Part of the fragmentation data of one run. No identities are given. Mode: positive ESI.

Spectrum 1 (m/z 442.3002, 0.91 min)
Peak	Peak m/z	Abundance [%]
1	70.0661	10
2	86.0968	13
3	116.0724	13
4	129.1010	21
5	133.0594	12
6	183.1484	11
7	185.1645	10
8	213.0858	21
9	215.1384	7
10	230.1134	100
11	231.1176	13
12	299.2426	9
13	309.2273	8
14	327.2383	13

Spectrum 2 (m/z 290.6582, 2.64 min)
Peak	Peak m/z	Abundance [%]
1	84.0464	9
2	86.0977	18
3	91.0557	12
4	110.0729	9
5	112.0860	29
6	115.0874	10
7	119.0490	17
8	136.0756	100
9	181.0963	10
10	185.1046	8
11	209.0940	9
12	240.1461	33
13	268.1389	32
14	269.1252	30

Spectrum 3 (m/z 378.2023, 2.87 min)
Peak	Peak m/z	Abundance [%]
1	70.0661	12
2	119.0492	6
3	130.0491	12
4	136.0747	43
5	137.0783	5
6	169.1367	5
7	215.1390	100
8	216.1414	15
9	227.1103	5
10	233.1288	6
11	261.1247	5
12	272.1364	20
13	315.1770	12
14	375.1813	5

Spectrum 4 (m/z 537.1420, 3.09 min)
Peak	Peak m/z	Abundance [%]
1	177.0225	61
2	195.0334	90
3	214.0210	14
4	223.0277	71
5	232.0332	21
6	241.0363	100
7	242.0424	14
8	288.0460	14
9	325.0738	35
10	353.0711	56
11	354.0778	12
12	371.0793	56
13	372.0784	14
14	389.0916	17

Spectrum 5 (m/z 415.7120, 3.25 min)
Peak	Peak m/z	Abundance [%]
1	70.0663	12
2	84.0453	14
3	183.1219	12
4	200.1023	23
5	200.1502	11
6	201.0884	20
7	255.1075	18
8	272.1341	100
9	273.1390	16
10	315.1756	72
11	316.1786	13
12	375.1812	48
13	403.1742	72
14	404.1777	11

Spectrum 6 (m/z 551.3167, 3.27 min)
Peak	Peak m/z	Abundance [%]
1	101.0711	10
2	126.0534	9
3	181.0970	7
4	195.1127	8
5	198.1236	12
6	209.0920	10
7	226.1174	36
8	229.1536	53
9	295.1738	7
10	305.1604	11
11	323.1701	39
12	339.2029	15
13	454.2630	10
14	551.3165	100

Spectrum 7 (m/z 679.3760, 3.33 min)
Peak	Peak m/z	Abundance [%]
1	115.0865	26
2	198.1225	40
3	208.1071	30
4	209.0908	42
5	226.1173	97
6	229.1534	100
7	323.1701	39
8	406.2065	26
9	434.2028	27
10	454.2629	38
11	551.3157	27
12	661.3625	73
13	662.3618	34
14	679.3755	39

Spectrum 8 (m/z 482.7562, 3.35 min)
Peak	Peak m/z	Abundance [%]
1	70.0660	21
2	115.0855	17
3	181.0960	29
4	183.1487	100
5	198.1225	20
6	208.1071	32
7	209.0911	39
8	211.1428	18
9	217.1171	92
10	226.1174	40
11	256.1280	40
12	323.1727	25
13	341.2162	34
14	433.2154	24

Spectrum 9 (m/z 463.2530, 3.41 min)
Peak	Peak m/z	Abundance [%]
1	70.0659	11
2	86.0965	6
3	129.1017	1
4	136.0741	1
5	157.1330	14
6	158.1360	2
7	165.0547	1
8	182.0800	4
9	183.1503	1
10	185.1284	2
11	233.1267	3
12	279.1323	100
13	280.1357	19
14	281.1387	2

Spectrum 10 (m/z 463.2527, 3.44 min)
Peak	Peak m/z	Abundance [%]
1	70.0662	14
2	86.0953	5
3	136.0729	7
4	157.1326	17
5	182.0799	10
6	229.1509	5
7	263.1741	5
8	279.1312	100
9	280.1336	26

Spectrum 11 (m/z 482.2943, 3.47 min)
Peak	Peak m/z	Abundance [%]
1	70.0642	7
2	116.0690	20
3	120.0800	25
4	169.1324	100
5	170.1357	14
6	173.0903	49
7	174.0940	8
8	197.1266	73
9	198.1279	7
10	279.1685	19
11	286.1748	16
12	310.2108	11
13	367.2292	7
14	482.2932	15

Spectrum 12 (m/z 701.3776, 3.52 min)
Peak	Peak m/z	Abundance [%]
1	185.1637	69
2	213.1581	65
3	216.0957	26
4	244.0911	100
5	246.1429	42
6	327.2008	73
7	357.1740	31
8	358.1349	34
9	359.1182	58
10	456.2412	44
11	472.2018	34
12	489.2277	32
13	571.2729	30
14	701.3774	65

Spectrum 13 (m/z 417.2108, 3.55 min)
Peak	Peak m/z	Abundance [%]
1	70.0658	14
2	116.0690	12
3	120.0798	15
4	127.0851	98
5	128.0882	9
6	155.0802	100
7	156.0832	11
8	187.1054	4
9	197.1262	3
10	217.1307	6
11	245.1220	3
12	263.1378	4
13	274.1492	5
14	302.1470	13

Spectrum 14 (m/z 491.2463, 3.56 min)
Peak	Peak m/z	Abundance [%]
1	70.0659	10
2	72.0812	4
3	102.0550	4
4	120.0807	3
5	136.0746	3
6	166.0851	7
7	181.0956	6
8	201.1219	18
9	202.1254	2
10	209.0911	5
11	229.1158	6
12	263.1366	100
13	264.1398	18
14	265.1429	2

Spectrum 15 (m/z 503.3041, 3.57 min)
Peak	Peak m/z	Abundance [%]
1	70.0656	7
2	129.1014	15
3	130.0487	11
4	147.0749	45
5	208.1067	13
6	209.0907	7
7	227.1005	13
8	244.1271	100
9	245.1301	15
10	336.2000	8
11	337.1847	7
12	408.2585	10
13	435.2681	7
14	436.2536	15

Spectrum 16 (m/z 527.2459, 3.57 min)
Peak	Peak m/z	Abundance [%]
1	70.0658	11
2	120.0800	46
3	136.0744	77
4	217.1316	100
5	218.1347	16
6	233.1266	53
7	245.1259	51
8	249.1221	16
9	261.1211	43
10	267.1313	44
11	346.1738	19
12	364.1830	68
13	365.1866	16
14	527.2460	31

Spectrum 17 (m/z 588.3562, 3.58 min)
Peak	Peak m/z	Abundance [%]
1	147.0749	30
2	169.1317	91
3	185.1639	53
4	197.1258	33
5	213.1576	37
6	226.1176	48
7	244.1278	100
8	245.1299	18
9	354.2117	37
10	384.2217	39
11	384.7231	20
12	425.2466	55
13	524.3141	58
14	525.3174	20

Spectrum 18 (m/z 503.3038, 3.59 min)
Peak	Peak m/z	Abundance [%]
1	70.0655	10
2	129.1013	21
3	130.0484	15
4	147.0750	50
5	181.0958	8
6	208.1061	16
7	209.0905	8
8	227.1001	15
9	244.1269	100
10	245.1298	13
11	336.2003	10
12	408.2575	13
13	435.2673	7
14	436.2523	15

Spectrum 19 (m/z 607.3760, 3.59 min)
Peak	Peak m/z	Abundance [%]
1	116.0691	4
2	169.1320	28
3	197.1265	69
4	198.1297	8
5	213.1213	100
6	214.1245	12
7	296.1940	92
8	297.1971	16
9	312.1887	5
10	367.2675	13
11	393.2459	4
12	395.2618	36
13	396.2646	9
14	607.3758	8

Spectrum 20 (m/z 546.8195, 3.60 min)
Peak	Peak m/z	Abundance [%]
1	70.0658	6
2	105.0652	8
3	129.1008	6
4	130.0483	7
5	147.0748	34
6	216.0951	15
7	226.1534	32
8	227.1008	9
9	244.1268	100
10	245.1298	13
11	325.2205	11
12	353.2150	5
13	438.3026	9
14	540.3082	11

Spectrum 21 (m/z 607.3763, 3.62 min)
Peak	Peak m/z	Abundance [%]
1	169.1318	28
2	197.1267	72
3	198.1295	8
4	213.1214	100
5	214.1245	12
6	296.1945	95
7	297.1975	17
8	312.1893	5
9	367.2675	13
10	393.2462	4
11	395.2623	35
12	396.2658	7
13	492.3146	4
14	607.3751	7

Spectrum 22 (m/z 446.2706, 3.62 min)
Peak	Peak m/z	Abundance [%]
1	70.0655	21
2	86.0946	6
3	116.0695	5
4	127.0859	15
5	155.0803	23
6	169.1319	100
7	170.1353	8
8	173.0905	9
9	197.1265	27
10	226.1532	9
11	254.1512	6
12	312.1638	15
13	336.2015	10
14	393.2216	11

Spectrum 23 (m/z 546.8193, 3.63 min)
Peak	Peak m/z	Abundance [%]
1	129.1007	8
2	130.0475	7
3	147.0760	24
4	216.0957	16
5	226.1533	37
6	227.0982	11
7	244.1267	100
8	245.1290	12
9	263.1386	7
10	325.2180	7
11	369.2451	7
12	422.2757	7
13	438.3032	8
14	540.3094	9

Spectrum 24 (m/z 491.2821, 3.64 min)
Peak	Peak m/z	Abundance [%]
1	72.0809	2
2	86.0962	12
3	116.0695	42
4	119.0480	3
5	136.0742	100
6	137.0776	11
7	185.1631	63
8	186.1665	7
9	213.1573	33
10	214.1610	5
11	235.1421	4
12	262.1047	3
13	279.1312	39
14	280.1339	7

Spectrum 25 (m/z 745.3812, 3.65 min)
Peak	Peak m/z	Abundance [%]
1	155.0801	13
2	183.1475	18
3	230.1112	100
4	231.1137	13
5	240.1686	21
6	341.2148	15
7	369.2102	13
8	488.2827	41
9	489.2855	13
10	497.2659	11
11	498.2672	15
12	516.2772	43
13	517.2809	13
14	745.3809	49

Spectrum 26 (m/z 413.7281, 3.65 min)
Peak	Peak m/z	Abundance [%]
1	70.0659	33
2	116.0696	100
3	127.0855	63
4	132.0799	22
5	155.0803	96
6	169.1310	23
7	229.1317	26
8	239.1476	20
9	240.1544	27
10	254.1517	18
11	342.1987	21
12	382.2522	34
13	393.2205	15
14	410.2476	46

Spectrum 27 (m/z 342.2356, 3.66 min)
Peak	Peak m/z	Abundance [%]
1	70.0656	15
2	71.0688	1
3	86.0956	7
4	98.0580	1
5	132.1009	2
6	183.1473	10
7	211.1413	3
8	229.1524	100
9	230.1561	10
10	342.2352	1

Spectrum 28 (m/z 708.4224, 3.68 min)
Peak	Peak m/z	Abundance [%]
1	197.1265	16
2	199.1056	13
3	213.1210	77
4	296.1942	19
5	298.1733	59
6	299.1767	10
7	369.2463	17
8	397.2407	100
9	398.2441	22
10	468.3144	17
11	478.2974	12
12	496.3083	98
13	497.3108	30
14	708.4208	24

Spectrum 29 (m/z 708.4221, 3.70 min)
Peak	Peak m/z	Abundance [%]
1	197.1267	18
2	199.1059	15
3	213.1210	78
4	296.1937	20
5	298.1734	67
6	299.1755	11
7	369.2460	19
8	397.2407	100
9	398.2438	21
10	468.3139	16
11	478.2977	12
12	496.3078	88
13	497.3108	26
14	708.4224	20

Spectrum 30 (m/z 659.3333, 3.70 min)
Peak	Peak m/z	Abundance [%]
1	70.0653	3
2	171.1109	4
3	217.1311	19
4	218.1343	3
5	229.1525	3
6	245.1110	100
7	246.1144	12
8	268.1629	10
9	387.2347	4
10	392.1778	7
11	415.2292	5
12	489.2294	22
13	490.2321	6
14	659.3339	4

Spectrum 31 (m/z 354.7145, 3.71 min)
Peak	Peak m/z	Abundance [%]
1	70.0659	58
2	72.0800	22
3	116.0707	21
4	153.0969	13
5	169.1308	72
6	171.1119	60
7	172.1164	13
8	197.1254	56
9	198.1281	11
10	199.1055	100
11	213.1219	62
12	280.1613	26
13	296.1941	17
14	298.1727	95

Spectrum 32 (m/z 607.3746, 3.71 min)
Peak	Peak m/z	Abundance [%]
1	116.0698	5
2	169.1317	27
3	197.1260	71
4	198.1288	10
5	213.1210	100
6	214.1240	12
7	296.1935	96
8	297.1954	16
9	312.1890	4
10	367.2674	13
11	368.2689	4
12	395.2614	35
13	396.2634	8
14	607.3734	8

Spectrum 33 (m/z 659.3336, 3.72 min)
Peak	Peak m/z	Abundance [%]
1	70.0657	4
2	115.0858	4
3	209.0896	4
4	217.1311	23
5	218.1339	4
6	226.1158	5
7	229.1528	7
8	245.1111	100
9	246.1144	13
10	268.1624	10
11	392.1785	7
12	415.2299	4
13	489.2296	18
14	490.2329	5

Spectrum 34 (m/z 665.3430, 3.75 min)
Peak	Peak m/z	Abundance [%]
1	136.0740	73
2	209.0898	20
3	226.1158	24
4	229.1518	32
5	240.0953	47
6	242.1469	44
7	243.1313	62
8	249.1567	100
9	258.1049	26
10	260.1582	34
11	277.1513	62
12	371.1884	24
13	372.1736	19
14	406.1945	32

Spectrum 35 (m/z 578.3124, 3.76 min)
Peak	Peak m/z	Abundance [%]
1	116.0694	25
2	136.0737	33
3	173.1266	54
4	201.1211	100
5	202.1244	11
6	211.1418	6
7	223.1530	10
8	235.1423	13
9	251.1467	6
10	263.1362	8
11	279.1297	41
12	300.1886	55
13	301.1915	9
14	463.2486	7

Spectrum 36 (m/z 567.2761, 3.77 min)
Peak	Peak m/z	Abundance [%]
1	70.0655	8
2	110.0703	17
3	155.0912	8
4	159.0899	11
5	226.1167	7
6	229.1522	100
7	230.1557	12
8	266.1223	17
9	323.1671	16
10	425.1552	6
11	455.1819	25
12	456.1842	6
13	472.2078	8
14	522.2055	8

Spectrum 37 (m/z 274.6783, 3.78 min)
Peak	Peak m/z	Abundance [%]
1	70.0653	23
2	86.0959	100
3	112.0855	37
4	115.0857	23
5	116.0692	15
6	120.0789	36
7	156.1116	12
8	158.0907	20
9	175.1167	82
10	185.1013	27
11	194.1149	12
12	253.1628	51
13	263.1365	16
14	271.1743	17

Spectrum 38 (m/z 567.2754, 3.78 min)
Peak	Peak m/z	Abundance [%]
1	70.0652	9
2	110.0702	16
3	155.0904	11
4	159.0900	12
5	226.1165	9
6	229.1521	100
7	230.1551	14
8	266.1214	17
9	323.1677	18
10	425.1587	7
11	455.1799	30
12	456.1836	8
13	472.2081	10
14	522.2065	7

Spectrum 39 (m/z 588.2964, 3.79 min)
Peak	Peak m/z	Abundance [%]
1	129.1004	27
2	147.0751	27
3	166.0849	25
4	169.1310	81
5	197.1261	55
6	226.1173	49
7	226.1516	41
8	244.1261	100
9	263.1355	83
10	326.1678	51
11	354.2107	44
12	398.2350	30
13	453.2770	52
14	552.3447	62

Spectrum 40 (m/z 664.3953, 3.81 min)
Peak	Peak m/z	Abundance [%]
1	129.1005	34
2	209.0897	14
3	337.1829	21
4	408.2560	41
5	409.2581	10
6	418.2402	15
7	436.2500	78
8	437.2534	20
9	450.2656	20
10	521.3386	28
11	522.3419	10
12	549.3334	100
13	550.3355	32
14	664.3947	53

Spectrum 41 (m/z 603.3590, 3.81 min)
Peak	Peak m/z	Abundance [%]
1	70.0655	4
2	147.0742	27
3	169.1319	7
4	197.1257	16
5	213.1209	18
6	226.1522	15
7	227.1008	8
8	244.1263	100
9	245.1288	12
10	296.1937	18
11	311.1686	4
12	325.2217	5
13	395.2601	5
14	438.3011	4

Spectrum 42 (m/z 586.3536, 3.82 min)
Peak	Peak m/z	Abundance [%]
1	86.0966	30
2	101.0700	25
3	129.1005	43
4	147.0738	36
5	226.1165	66
6	226.1521	49
7	244.1257	100
8	311.1698	19
9	354.2094	60
10	398.2330	35
11	453.2767	58
12	535.3510	19
13	552.3447	73
14	553.3486	28

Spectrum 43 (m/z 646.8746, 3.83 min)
Peak	Peak m/z	Abundance [%]
1	129.1009	3
2	130.0482	3
3	147.0747	23
4	173.1258	10
5	201.1208	9
6	217.1158	3
7	226.1524	16
8	227.0994	6
9	244.1257	100
10	245.1290	12
11	325.2209	3
12	438.3030	4
13	634.4213	8
14	635.4264	3

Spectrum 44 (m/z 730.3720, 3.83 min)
Peak	Peak m/z	Abundance [%]
1	131.1165	7
2	199.1052	14
3	227.0998	60
4	228.1035	8
5	242.1470	23
6	263.1394	16
7	340.1833	38
8	341.1857	7
9	468.2383	7
10	489.2326	100
11	490.2347	25
12	491.2322	7
13	581.3235	7
14	730.3817	11

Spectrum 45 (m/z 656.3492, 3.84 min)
Peak	Peak m/z	Abundance [%]
1	136.0740	100
2	137.0782	19
3	169.1318	27
4	181.0955	50
5	197.1263	13
6	279.1277	19
7	280.1333	18
8	292.1262	70
9	421.1692	26
10	446.2666	14
11	525.3059	12
12	582.3300	42
13	583.3302	15
14	653.3323	18

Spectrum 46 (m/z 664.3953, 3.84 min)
Peak	Peak m/z	Abundance [%]
1	129.1005	27
2	157.1325	16
3	217.1158	47
4	229.1499	29
5	337.1847	19
6	408.2570	27
7	436.2508	53
8	437.2541	15
9	450.2672	16
10	521.3385	16
11	549.3348	69
12	550.3352	21
13	622.0236	100
14	664.3950	31

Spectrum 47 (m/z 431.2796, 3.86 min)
Peak	Peak m/z	Abundance [%]
1	72.0812	13
2	86.0957	51
3	132.0998	41
4	173.1254	35
5	183.1110	5
6	185.1614	100
7	186.1662	7
8	201.1202	30
9	213.1560	35
10	219.1301	76
11	220.1322	7
12	300.1866	8
13	314.2035	9
14	332.2138	6

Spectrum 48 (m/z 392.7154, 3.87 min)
Peak	Peak m/z	Abundance [%]
1	86.0962	22
2	91.0532	10
3	119.0463	6
4	132.1013	10
5	136.0736	100
6	137.0777	14
7	157.1096	11
8	233.1244	11
9	261.1209	7
10	275.1441	34
11	292.1689	16
12	303.1410	16
13	320.1612	10
14	388.2307	8

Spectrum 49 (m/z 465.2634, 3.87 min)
Peak	Peak m/z	Abundance [%]
1	86.0967	3
2	132.1000	3
3	136.0728	100
4	137.0772	8
5	143.1152	3
6	169.1323	3
7	171.1105	4
8	172.1139	3
9	193.0941	22
10	197.1263	3
11	213.1219	6
12	221.0902	4
13	295.1596	12
14	296.1914	2

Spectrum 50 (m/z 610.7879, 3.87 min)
Peak	Peak m/z	Abundance [%]
1	70.0644	8
2	110.0700	17
3	197.1253	11
4	213.1185	12
5	229.1505	100
6	230.1540	14
7	246.1189	12
8	266.1205	8
9	274.1142	13
10	296.1886	8
11	323.1674	10
12	397.1578	11
13	542.2090	11
14	559.2327	12

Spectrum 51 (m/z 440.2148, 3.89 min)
Peak	Peak m/z	Abundance [%]
1	70.0642	42
2	104.0501	39
3	116.0678	49
4	120.0791	28
5	129.0992	92
6	136.0724	60
7	185.1614	20
8	217.1291	51
9	226.1490	100
10	227.1515	16
11	245.1220	23
12	279.1270	32
13	373.2142	16
14	389.2107	38

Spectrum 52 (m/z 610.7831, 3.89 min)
Peak	Peak m/z	Abundance [%]
1	70.0654	7
2	110.0684	14
3	187.0818	6
4	229.1490	100
5	230.1526	16
6	246.1179	16
7	266.1182	11
8	269.0988	8
9	274.1109	15
10	323.1628	15
11	397.1561	10
12	514.2142	6
13	542.2030	14
14	559.2322	12

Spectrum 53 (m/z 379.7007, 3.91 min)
Peak	Peak m/z	Abundance [%]
1	70.0648	55
2	72.0801	28
3	120.0785	77
4	141.0994	47
5	169.0942	38
6	171.1459	100
7	174.1244	15
8	199.1403	83
9	217.1290	61
10	229.1507	17
11	230.1531	22
12	245.1088	95
13	252.1663	17
14	270.1754	22

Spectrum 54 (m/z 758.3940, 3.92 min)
Peak	Peak m/z	Abundance [%]
1	169.0942	7
2	199.1401	11
3	217.1293	14
4	245.1087	100
5	246.1120	12
6	270.1763	9
7	316.1593	8
8	367.2267	7
9	392.1739	9
10	489.2247	40
11	490.2275	11
12	514.2922	8
13	560.2606	15
14	758.3937	15

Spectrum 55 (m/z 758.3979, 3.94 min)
Peak	Peak m/z	Abundance [%]
1	169.0947	9
2	199.1412	13
3	217.1313	13
4	245.1102	100
5	246.1129	12
6	270.1779	7
7	316.1621	9
8	392.1759	10
9	486.2980	6
10	489.2277	37
11	490.2285	9
12	514.2946	10
13	560.2652	14
14	758.3972	14

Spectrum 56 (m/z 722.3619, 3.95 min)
Peak	Peak m/z	Abundance [%]
1	86.0954	28
2	193.0936	56
3	221.0889	92
4	240.0932	42
5	242.1472	62
6	243.1307	100
7	244.1276	26
8	258.1038	32
9	260.1566	71
10	334.1710	92
11	341.1767	41
12	371.1865	41
13	372.1751	25
14	463.2122	40

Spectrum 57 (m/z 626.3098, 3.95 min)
Peak	Peak m/z	Abundance [%]
1	120.0794	9
2	136.0739	29
3	217.1302	76
4	218.1337	12
5	235.1410	23
6	245.1249	56
7	249.1186	9
8	263.1344	18
9	267.1301	32
10	346.1712	23
11	364.1812	100
12	365.1851	21
13	623.0227	75
14	624.0253	21

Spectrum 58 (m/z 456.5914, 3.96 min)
Peak	Peak m/z	Abundance [%]
1	86.0961	17
2	119.0480	8
3	132.1002	11
4	136.0740	100
5	137.0785	12
6	181.0958	8
7	185.1616	9
8	251.1095	9
9	269.1190	47
10	275.1474	8
11	286.1472	34
12	421.2139	8
13	432.1818	9
14	449.2129	11

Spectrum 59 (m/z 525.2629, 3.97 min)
Peak	Peak m/z	Abundance [%]
1	70.0650	8
2	72.0808	1
3	136.0734	35
4	137.0768	3
5	166.0834	2
6	217.1304	2
7	233.1253	1
8	235.1405	14
9	236.1432	2
10	261.1191	1
11	263.1346	100
12	264.1383	18
13	265.1405	2
14	426.1955	4

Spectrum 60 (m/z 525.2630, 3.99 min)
Peak	Peak m/z	Abundance [%]
1	70.0652	10
2	72.0809	1
3	136.0735	42
4	137.0770	4
5	166.0827	2
6	217.1295	2
7	233.1237	1
8	235.1404	14
9	236.1435	2
10	263.1346	100
11	264.1382	18
12	265.1406	2
13	426.1951	3
14	427.1991	1

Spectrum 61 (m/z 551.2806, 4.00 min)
Peak	Peak m/z	Abundance [%]
1	70.0653	21
2	104.0516	18
3	110.0692	16
4	129.0999	46
5	136.0739	32
6	158.0973	58
7	169.1316	21
8	203.1174	97
9	204.1203	16
10	226.1512	45
11	231.1171	28
12	263.1350	100
13	264.1374	18
14	266.1570	23

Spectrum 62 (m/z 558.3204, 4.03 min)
Peak	Peak m/z	Abundance [%]
1	70.0652	5
2	98.0586	2
3	126.0535	4
4	167.1140	2
5	171.1466	6
6	195.1098	4
7	199.1405	5
8	213.1204	1
9	263.1350	81
10	264.1382	13
11	265.1418	1
12	360.1866	100
13	361.1906	20
14	362.1909	3

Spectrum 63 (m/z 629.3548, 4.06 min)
Peak	Peak m/z	Abundance [%]
1	116.0688	16
2	120.0798	14
3	169.0940	33
4	171.1467	25
5	199.1411	36
6	217.1299	83
7	245.1245	100
8	246.1281	13
9	263.1343	58
10	270.1759	15
11	316.1605	25
12	360.1864	75
13	361.1898	15
14	431.2223	28

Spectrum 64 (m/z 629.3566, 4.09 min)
Peak	Peak m/z	Abundance [%]
1	120.0778	16
2	169.0946	28
3	171.1452	28
4	199.1409	40
5	217.1305	85
6	245.1246	100
7	263.1340	40
8	270.1774	18
9	296.1547	13
10	316.1595	32
11	360.1858	76
12	361.1876	18
13	431.2245	23
14	629.3560	11

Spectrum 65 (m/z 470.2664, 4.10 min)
Peak	Peak m/z	Abundance [%]
1	70.0649	25
2	127.0845	31
3	155.0790	48
4	229.1504	100
5	230.1528	15
6	240.1532	10
7	254.1475	9
8	342.1982	21
9	342.6978	9
10	382.2490	12
11	393.2184	10
12	410.2443	28
13	439.2695	14
14	467.2642	17

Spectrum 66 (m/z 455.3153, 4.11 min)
Peak	Peak m/z	Abundance [%]
1	70.0649	5
2	86.0954	8
3	183.1461	3
4	199.1768	12
5	200.1800	2
6	211.1402	1
7	227.1716	3
8	229.1505	100
9	230.1535	14
10	231.1560	1
11	342.2324	3

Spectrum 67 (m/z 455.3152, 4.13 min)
Peak	Peak m/z	Abundance [%]
1	70.0650	9
2	86.0954	14
3	183.1462	4
4	199.1770	11
5	200.1805	2
6	211.1407	1
7	227.1716	2
8	229.1507	100
9	230.1536	14
10	231.1556	1
11	342.2325	2

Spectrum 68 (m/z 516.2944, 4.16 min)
Peak	Peak m/z	Abundance [%]
1	86.0955	57
2	129.0998	90
3	142.1205	39
4	169.1296	18
5	187.1020	20
6	187.1398	100
7	197.1238	35
8	215.0975	18
9	215.1356	60
10	217.0766	35
11	240.1300	62
12	243.1685	17
13	260.1929	44
14	316.1407	23

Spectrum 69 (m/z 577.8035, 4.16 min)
Peak	Peak m/z	Abundance [%]
1	86.0950	40
2	101.0696	30
3	102.0542	32
4	132.0998	42
5	136.0740	52
6	197.1262	53
7	240.0940	28
8	242.1457	81
9	243.1288	100
10	263.1354	25
11	275.1461	40
12	354.1581	32
13	490.2699	64
14	491.2715	23

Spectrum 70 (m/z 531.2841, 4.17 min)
Peak	Peak m/z	Abundance [%]
1	70.0653	6
2	127.0835	16
3	155.0789	32
4	217.1303	8
5	229.1507	100
6	230.1535	10
7	245.1095	44
8	246.1136	5
9	259.1515	9
10	284.1319	7
11	287.1465	5
12	403.2392	6
13	474.3107	9
14	502.3040	7

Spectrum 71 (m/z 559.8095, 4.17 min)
Peak	Peak m/z	Abundance [%]
1	120.0794	12
2	129.1002	26
3	173.1255	100
4	174.1293	8
5	187.1414	30
6	201.1191	22
7	215.1380	13
8	226.1502	11
9	240.1285	16
10	260.1925	14
11	263.1338	54
12	284.1538	9
13	302.1645	9
14	536.2808	12

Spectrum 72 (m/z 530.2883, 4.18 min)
Peak	Peak m/z	Abundance [%]
1	70.0649	5
2	120.0786	6
3	127.0842	29
4	155.0787	47
5	156.0813	4
6	183.1455	3
7	217.1301	3
8	229.1505	100
9	230.1532	13
10	274.1498	3
11	284.1345	7
12	302.1450	6
13	376.2171	4
14	530.2888	3

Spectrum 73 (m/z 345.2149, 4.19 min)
Peak	Peak m/z	Abundance [%]
1	70.0651	20
2	110.0693	99
3	111.0726	7
4	116.0686	15
5	138.0628	11
6	166.0579	13
7	178.1299	43
8	206.1248	9
9	223.1508	100
10	224.1557	14
11	229.1498	20
12	234.1182	10
13	251.1455	79
14	252.1484	11

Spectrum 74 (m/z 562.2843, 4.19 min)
Peak	Peak m/z	Abundance [%]
1	70.0649	11
2	120.0784	24
3	129.0993	10
4	166.0827	9
5	169.1305	10
6	209.0887	9
7	217.1301	11
8	226.1512	24
9	263.1344	100
10	264.1378	15
11	326.1656	12
12	373.2171	14
13	389.2124	10
14	536.2766	23

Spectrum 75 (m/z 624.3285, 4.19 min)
Peak	Peak m/z	Abundance [%]
1	136.0729	7
2	171.1463	5
3	199.1399	6
4	263.1344	29
5	264.1366	5
6	393.9631	2
7	415.9673	2
8	426.1953	6
9	455.9794	2
10	475.9843	2
11	477.9822	4
12	539.9965	11
13	558.0081	3
14	622.0179	100

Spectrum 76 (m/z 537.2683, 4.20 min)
Peak	Peak m/z	Abundance [%]
1	70.0656	19
2	84.0798	23
3	120.0774	19
4	129.0991	48
5	136.0728	28
6	169.1308	26
7	183.1456	19
8	217.1310	18
9	226.1515	38
10	240.1291	16
11	245.1269	20
12	263.1341	100
13	264.1389	14
14	389.1819	18

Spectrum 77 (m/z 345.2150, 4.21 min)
Peak	Peak m/z	Abundance [%]
1	70.0651	18
2	110.0695	100
3	111.0725	6
4	138.0631	8
5	166.0585	7
6	178.1306	43
7	183.1452	7
8	206.1250	6
9	223.1513	79
10	224.1546	10
11	229.1512	16
12	251.1461	56
13	252.1487	8
14	330.1874	6

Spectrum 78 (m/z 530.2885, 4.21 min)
Peak	Peak m/z	Abundance [%]
1	70.0652	6
2	120.0788	8
3	127.0841	31
4	155.0788	46
5	156.0817	5
6	183.1468	3
7	217.1293	5
8	229.1505	100
9	230.1538	14
10	245.1228	3
11	274.1502	3
12	284.1346	8
13	302.1443	7
14	376.2173	4

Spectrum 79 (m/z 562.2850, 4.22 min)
Peak	Peak m/z	Abundance [%]
1	70.0647	12
2	120.0791	28
3	129.0991	12
4	166.0826	12
5	169.1313	12
6	209.0897	10
7	217.1309	13
8	226.1521	32
9	263.1348	100
10	264.1362	15
11	326.1643	14
12	373.2172	15
13	389.2157	14
14	536.2764	27

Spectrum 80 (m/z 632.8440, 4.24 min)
Peak	Peak m/z	Abundance [%]
1	116.0683	62
2	155.0780	34
3	169.1309	75
4	181.0937	80
5	197.1239	44
6	199.1036	96
7	209.0874	100
8	227.0975	59
9	280.1585	62
10	308.1535	37
11	393.2387	54
12	421.2375	30
13	478.2558	27
14	632.8428	34

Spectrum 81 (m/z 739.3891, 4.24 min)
Peak	Peak m/z	Abundance [%]
1	136.0730	20
2	185.1617	16
3	213.1558	23
4	217.1294	31
5	233.1236	6
6	245.1236	35
7	261.1190	10
8	267.1287	18
9	346.1698	14
10	364.1799	100
11	365.1835	21
12	527.2410	36
13	528.2451	13
14	739.3883	10

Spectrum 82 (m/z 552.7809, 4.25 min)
Peak	Peak m/z	Abundance [%]
1	70.0651	12
2	133.0590	8
3	136.0732	28
4	183.1456	10
5	213.0820	13
6	217.1289	17
7	230.1093	100
8	231.1134	12
9	235.1396	17
10	245.1226	14
11	263.1334	9
12	346.1687	8
13	403.1916	15
14	500.2421	7

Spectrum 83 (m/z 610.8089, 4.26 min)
Peak	Peak m/z	Abundance [%]
1	70.0646	16
2	120.0781	12
3	129.0995	16
4	166.0841	12
5	169.1306	9
6	197.1251	12
7	217.1294	68
8	218.1326	12
9	226.1505	44
10	245.1236	26
11	263.1334	100
12	264.1363	16
13	326.1643	17
14	389.2121	25

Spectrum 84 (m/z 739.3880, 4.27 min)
Peak	Peak m/z	Abundance [%]
1	136.0731	25
2	185.1617	18
3	213.1559	23
4	217.1292	33
5	233.1245	7
6	245.1233	38
7	261.1189	11
8	267.1288	19
9	346.1692	15
10	364.1797	100
11	365.1830	23
12	527.2406	34
13	528.2433	13
14	739.3884	7

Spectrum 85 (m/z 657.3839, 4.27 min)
Peak	Peak m/z	Abundance [%]
1	171.1457	6
2	195.1083	2
3	197.1244	4
4	199.1402	13
5	263.1336	35
6	264.1368	6
7	296.1913	2
8	298.2068	3
9	360.1846	100
10	361.1879	25
11	362.1898	3
12	395.2578	2
13	459.2519	5
14	657.3845	3

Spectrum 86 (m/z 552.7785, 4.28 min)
Peak	Peak m/z	Abundance [%]
1	70.0650	12
2	136.0734	30
3	183.1462	22
4	211.1390	11
5	213.0832	19
6	217.1296	18
7	230.1085	100
8	231.1117	12
9	235.1382	17
10	245.1241	15
11	328.1594	8
12	346.1687	12
13	403.1890	17
14	500.2361	9

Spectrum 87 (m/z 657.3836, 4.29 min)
Peak	Peak m/z	Abundance [%]
1	171.1457	7
2	195.1081	3
3	197.1245	4
4	199.1400	14
5	263.1333	38
6	264.1365	6
7	296.1924	2
8	298.2066	3
9	360.1845	100
10	361.1875	23
11	362.1903	3
12	395.2574	2
13	459.2510	5
14	657.3845	2

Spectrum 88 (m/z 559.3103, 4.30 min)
Peak	Peak m/z	Abundance [%]
1	86.0952	33
2	185.1610	100
3	186.1648	13
4	200.1360	12
5	213.1552	32
6	216.0930	13
7	228.1292	20
8	244.0880	40
9	305.1546	14
10	322.1815	22
11	358.1284	23
12	435.2627	21
13	471.2113	12
14	548.3451	17

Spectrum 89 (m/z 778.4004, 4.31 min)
Peak	Peak m/z	Abundance [%]
1	136.0730	91
2	169.1304	25
3	181.0939	54
4	197.1239	26
5	249.1546	40
6	258.1029	43
7	277.1483	47
8	292.1224	100
9	371.1843	26
10	406.1892	27
11	421.1630	51
12	534.2463	33
13	647.3251	25
14	778.4036	61

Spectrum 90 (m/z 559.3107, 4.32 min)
Peak	Peak m/z	Abundance [%]
1	72.0806	16
2	86.0953	45
3	185.1611	100
4	200.1353	14
5	213.1562	34
6	216.0932	19
7	228.1296	22
8	244.0878	49
9	305.1541	17
10	322.1804	24
11	358.1292	29
12	435.2630	25
13	471.2106	14
14	548.3453	17

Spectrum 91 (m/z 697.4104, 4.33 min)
Peak	Peak m/z	Abundance [%]
1	225.0929	11
2	226.0776	12
3	229.1499	32
4	243.1036	77
5	311.1650	19
6	328.1916	13
7	338.1748	20
8	339.1604	22
9	356.1857	100
10	357.1886	18
11	451.2581	11
12	469.2678	39
13	470.2707	11
14	697.4100	11

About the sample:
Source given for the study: food fermentation metagenome
Instrument: maXis
Study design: Untargeted metabolomics of a wide range of commercial cheeses from the Global FoodOmics project, extracted with ethanol. The design compares cheese types and styles, with blanks and standards as controls.
Preparation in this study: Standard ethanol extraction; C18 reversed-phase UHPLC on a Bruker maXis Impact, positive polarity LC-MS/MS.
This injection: extract: ethanol; method: C18 RP-UHPLC, positive, maXis Impact; material: bloomy cheese; food category: Cheese_goat_soft_bloomy
Data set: GFOP - Food - Plate7 cheese
